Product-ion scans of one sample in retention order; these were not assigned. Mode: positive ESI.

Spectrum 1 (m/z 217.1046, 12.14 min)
Product m/z	height
217.1029	1.00
174.9531	0.18
133.9308	0.16
135.9268	0.15
151.9405	0.13
134.0918	0.11
198.1152	0.10
138.1803	0.07
159.0897	0.07
192.9625	0.07
169.9496	0.05

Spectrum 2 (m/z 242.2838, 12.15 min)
Product m/z	height
242.2856	1.00
127.0820	0.10
136.0896	0.09
84.0902	0.07
102.0525	0.04

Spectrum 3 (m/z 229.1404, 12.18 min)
Product m/z	height
229.1392	1.00
148.0854	0.21
130.0889	0.16
186.9775	0.12
181.9753	0.11
211.1210	0.11
119.9736	0.11
189.1239	0.10
141.9695	0.09
145.9537	0.09
108.0426	0.08
167.9546	0.08
188.0828	0.08
142.9862	0.08
190.0995	0.07
193.1565	0.06
214.1104	0.06
118.9663	0.05

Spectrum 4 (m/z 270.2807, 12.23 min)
Product m/z	height
270.2770	1.00
243.8443	0.12
148.0881	0.11
229.1457	0.10
226.2658	0.10
228.0290	0.09
255.1578	0.09
151.1111	0.08
171.0916	0.08
251.1375	0.08
211.1007	0.08
231.1251	0.08
198.0992	0.08
136.0644	0.07
163.0688	0.06
197.0934	0.06
230.1427	0.06

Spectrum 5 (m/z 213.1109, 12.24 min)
Product m/z	height
213.1109	1.00
130.0850	0.62
112.1240	0.16
129.0664	0.15
131.0860	0.14
136.0592	0.12
175.1149	0.11
162.0933	0.10
172.0853	0.09
131.0528	0.06

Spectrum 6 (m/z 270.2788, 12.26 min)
Product m/z	height
270.2828	1.00
214.1339	0.10
120.0875	0.09
223.1006	0.07
268.2280	0.07
162.0030	0.06
83.0851	0.05
268.0164	0.05
80.9452	0.05
214.2153	0.05
123.1329	0.04

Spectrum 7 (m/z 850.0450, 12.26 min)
Product m/z	height
808.0032	1.00
850.0429	0.49
305.9819	0.44
809.0117	0.26
146.9816	0.20
807.9200	0.18
283.9980	0.15
810.0076	0.15
543.9612	0.14
736.9987	0.14
323.1698	0.12
268.0031	0.12
322.2199	0.12
493.9785	0.12
848.4399	0.11
790.0594	0.10
675.9776	0.10
689.4610	0.10
154.9994	0.09
411.9359	0.09
504.3315	0.09
729.5286	0.09
806.5353	0.09
285.0006	0.09
724.5066	0.09
812.2365	0.09
245.0711	0.09
365.7413	0.09

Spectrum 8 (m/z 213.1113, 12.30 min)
Product m/z	height
130.0856	1.00
213.1123	0.98
153.1695	0.15
172.8685	0.14
171.0934	0.13
195.1243	0.11
129.0466	0.11
172.0891	0.08
197.1134	0.05

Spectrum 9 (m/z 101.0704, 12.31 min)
Product m/z	height
101.0700	1.00
89.0042	0.11
97.0117	0.04
98.0068	0.03

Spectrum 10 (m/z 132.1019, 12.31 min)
Product m/z	height
86.0948	1.00
132.1029	0.88
121.9647	0.54
111.0212	0.21
106.0140	0.19
115.9627	0.17
121.9473	0.16
120.0230	0.15

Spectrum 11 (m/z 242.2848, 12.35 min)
Product m/z	height
242.2812	1.00
240.2370	0.11
145.9824	0.08
140.8988	0.08
163.0713	0.07
167.0757	0.06

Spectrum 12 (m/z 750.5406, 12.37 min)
Product m/z	height
571.4674	1.00
146.9824	1.00
695.4620	0.95
549.4826	0.48
86.0963	0.40
750.5518	0.39
387.2873	0.28
606.5577	0.24
696.4630	0.23
550.4875	0.20
572.4752	0.18
184.0732	0.17
364.2630	0.13
610.5359	0.13
385.2751	0.12
605.5425	0.11
747.5056	0.11
133.1037	0.11
279.2645	0.10
439.2304	0.10
611.5369	0.09
163.1482	0.09
748.4626	0.09
609.5196	0.08
748.5352	0.08
361.2755	0.07
339.2961	0.07
121.0976	0.07

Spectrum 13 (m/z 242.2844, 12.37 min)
Product m/z	height
242.2852	1.00
223.2791	0.27
218.0089	0.14
126.0909	0.13
179.9827	0.11
226.1747	0.10
180.9508	0.10
228.8933	0.09
203.1542	0.08
214.2073	0.08
152.1147	0.08
203.0928	0.08
133.9752	0.07

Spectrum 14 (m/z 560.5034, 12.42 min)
Product m/z	height
560.5027	1.00
558.5066	0.02
171.1291	0.01
342.9151	0.01
251.1166	0.01
455.0645	0.01
295.1463	0.01
361.1207	0.01
556.4471	0.01
309.3239	0.01
369.1816	0.01
557.2846	0.01
107.9607	0.01
162.0508	0.01
428.2827	0.01
515.3249	0.01
282.2845	0.01
430.9812	0.01
223.0119	0.01
338.1085	0.01
545.2910	0.01
554.9506	0.01
557.4955	0.01
393.2056	0.01
388.9023	0.01
460.4498	0.01
558.9552	0.01
550.4754	0.01

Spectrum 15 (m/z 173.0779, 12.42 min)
Product m/z	height
173.0795	1.00
102.0878	0.15
132.0764	0.08

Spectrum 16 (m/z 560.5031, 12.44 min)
Product m/z	height
560.5061	1.00
557.4976	0.05
557.3690	0.03
223.0325	0.03
387.2024	0.02
402.7022	0.02
555.8277	0.02
558.3155	0.02
88.0475	0.02
516.3266	0.02
311.3094	0.02
515.3118	0.02
558.5041	0.02
401.4950	0.02
556.9709	0.02
446.4747	0.02
122.0319	0.02
264.2705	0.02
120.9114	0.02
226.1162	0.02
438.1928	0.01
477.0488	0.01
539.7788	0.01
290.8293	0.01
291.1023	0.01
514.3855	0.01
515.3743	0.01
550.4485	0.01

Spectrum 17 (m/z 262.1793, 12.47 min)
Product m/z	height
262.1768	1.00
118.9761	0.15
124.0415	0.11
157.1057	0.11
233.9033	0.11
204.1017	0.09
244.8943	0.09
207.1164	0.08
251.9109	0.08
177.0875	0.07
194.0047	0.06

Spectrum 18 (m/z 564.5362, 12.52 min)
Product m/z	height
262.2536	1.00
546.5237	0.96
547.5283	0.35
280.2634	0.19
263.2555	0.16
250.2550	0.08
548.5312	0.07
528.5185	0.07
561.3323	0.05
310.3088	0.03
284.2916	0.03
562.3235	0.03
282.2756	0.02
281.2704	0.02

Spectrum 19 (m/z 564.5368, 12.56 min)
Product m/z	height
262.2524	1.00
546.5246	1.00
547.5312	0.29
561.3278	0.23
280.2634	0.21
250.2574	0.20
562.3344	0.18
263.2580	0.16
528.5215	0.14
310.3115	0.10
548.5344	0.09
309.3224	0.08
250.2291	0.08
265.2689	0.08
283.2841	0.08
561.5406	0.07
517.4302	0.07
561.4061	0.07
562.3874	0.06
102.0670	0.06
549.5463	0.05
264.2623	0.05
266.2753	0.05
497.1176	0.05
123.0435	0.05
518.9877	0.04
213.0777	0.04
282.2690	0.04

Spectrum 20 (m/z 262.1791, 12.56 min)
Product m/z	height
262.1812	1.00
166.0983	0.11
233.8949	0.08
189.0903	0.08
239.9959	0.06
240.9944	0.05
175.1298	0.05

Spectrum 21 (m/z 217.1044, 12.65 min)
Product m/z	height
217.1017	1.00
133.9299	0.07
80.9539	0.07
90.9755	0.06
192.9683	0.06
200.1513	0.06
171.9484	0.06
174.9565	0.05
194.9656	0.05
153.9345	0.04

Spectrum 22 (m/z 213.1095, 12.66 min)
Product m/z	height
130.0863	1.00
213.1113	0.86
131.0881	0.15
145.0485	0.12
153.0905	0.09
84.0887	0.08
149.9421	0.08
171.1870	0.07
198.0580	0.07
170.1314	0.05

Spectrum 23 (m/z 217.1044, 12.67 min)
Product m/z	height
217.1025	1.00
80.9494	0.17
133.9309	0.10
151.9338	0.09
192.9680	0.07
135.9266	0.07
90.9796	0.06
135.9678	0.06
112.9097	0.05
174.9259	0.05
197.0019	0.05
153.9287	0.03

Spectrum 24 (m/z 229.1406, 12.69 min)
Product m/z	height
229.1381	1.00
186.9877	0.24
181.9745	0.23
145.9557	0.16
119.9740	0.15
211.1253	0.14
163.9641	0.13
121.9757	0.10
188.9819	0.10
159.9670	0.09
171.0217	0.09
206.9850	0.09
118.9684	0.09
169.0439	0.08
201.1023	0.08
137.9889	0.07
148.9193	0.07
171.2140	0.07
182.9708	0.07
215.0520	0.07
80.9493	0.06
142.9943	0.06

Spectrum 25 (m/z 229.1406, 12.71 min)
Product m/z	height
229.1379	1.00
186.9824	0.19
211.1191	0.11
119.9741	0.09
145.9530	0.08
162.1028	0.08
194.0944	0.08
161.1107	0.07
148.0923	0.07
163.9674	0.07
184.0863	0.07
184.8888	0.06
190.1155	0.06
142.9805	0.05
188.9793	0.04

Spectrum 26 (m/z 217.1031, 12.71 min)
Product m/z	height
217.1024	1.00
80.9479	0.19
151.9405	0.18
192.9631	0.14
135.9682	0.07
169.9551	0.06
188.0759	0.06
135.9231	0.05
135.0032	0.04
153.9395	0.04

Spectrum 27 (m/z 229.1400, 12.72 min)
Product m/z	height
229.1393	1.00
211.1304	0.14
163.9645	0.11
186.9779	0.11
169.9893	0.09
145.9493	0.08
181.9756	0.05
95.0843	0.05
129.9709	0.04
187.0545	0.04
125.0702	0.03
119.9685	0.03
187.9722	0.03
200.1413	0.03
142.9937	0.02
82.9442	0.02

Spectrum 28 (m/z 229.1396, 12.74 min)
Product m/z	height
229.1399	1.00
145.9521	0.17
186.9881	0.10
163.9637	0.09
147.9525	0.07
142.9886	0.07
165.0515	0.06
119.9731	0.05
174.0938	0.05
121.0260	0.05
136.1092	0.05
148.0914	0.05
211.1163	0.05
149.0072	0.04
158.9597	0.04
187.9836	0.03
189.1071	0.02

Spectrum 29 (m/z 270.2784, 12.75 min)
Product m/z	height
270.2809	1.00
209.2228	0.15
184.8873	0.13
254.2402	0.11
81.0704	0.10
140.8973	0.10
135.0007	0.10
162.9972	0.10
227.2573	0.09
193.0551	0.07
230.1358	0.05

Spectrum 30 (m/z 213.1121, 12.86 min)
Product m/z	height
213.1133	1.00
130.0852	0.47
157.0634	0.06
170.1831	0.06
124.0677	0.06
131.0871	0.05
83.0859	0.05
179.1006	0.05

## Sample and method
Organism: Mus musculus
MS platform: Bruker impact HD (Q-TOF)
Study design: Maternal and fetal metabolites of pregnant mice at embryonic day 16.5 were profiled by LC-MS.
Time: embryonic day 16.5
Project: Maternal and fetal metabolites GF/SPF E16.5 (mouse)
Repository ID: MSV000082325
